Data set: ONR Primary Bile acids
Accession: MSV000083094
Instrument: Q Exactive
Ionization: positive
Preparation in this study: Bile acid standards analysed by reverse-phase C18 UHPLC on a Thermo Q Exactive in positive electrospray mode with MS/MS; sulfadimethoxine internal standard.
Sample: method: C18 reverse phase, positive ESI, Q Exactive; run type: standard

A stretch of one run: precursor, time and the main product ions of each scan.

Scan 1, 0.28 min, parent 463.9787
169.986 100
211.996 65
212.999 14
213.991 21
316.982 28

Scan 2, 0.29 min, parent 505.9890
169.986 84
211.996 100
212.999 2
316.982 13
358.993 40
359.995 3

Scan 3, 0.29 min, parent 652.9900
169.986 100
211.996 80
316.982 32
358.993 39
463.981 13
505.990 14

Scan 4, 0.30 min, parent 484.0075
132.964 2
148.004 4
169.986 52
211.996 100
338.988 4
358.993 46

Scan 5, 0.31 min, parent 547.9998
169.986 23
211.996 100
358.993 18
401.004 12

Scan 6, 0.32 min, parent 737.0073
169.986 16
211.996 100
212.999 2
358.993 22
401.004 29
548.001 5

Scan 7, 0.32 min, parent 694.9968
169.986 40
211.997 100
212.998 4
316.982 7
358.994 40
401.003 11
505.991 10

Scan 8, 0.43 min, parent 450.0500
225.969 7
241.942 10
254.000 44
269.973 38
270.975 10
272.011 100
287.983 12
386.983 19
404.996 33
433.028 15

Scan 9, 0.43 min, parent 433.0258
199.991 2
225.970 15
235.991 5
243.981 5
254.001 60
272.011 100
273.015 2
358.953 9
386.984 8
404.995 16

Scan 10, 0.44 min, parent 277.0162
181.980 12
199.990 22
207.959 7
225.969 60
235.988 3
243.980 17
253.974 3
254.001 70
272.011 100
273.014 3

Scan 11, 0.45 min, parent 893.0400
80.890 5
93.900 5
128.862 6
242.008 10
278.208 7
408.966 26
455.008 100
499.788 6
577.512 6
732.654 7

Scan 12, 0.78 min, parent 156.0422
72.937 62
74.097 16
90.948 32
108.958 11
113.964 81
114.965 5
115.964 13
130.063 11
131.974 49
156.042 100
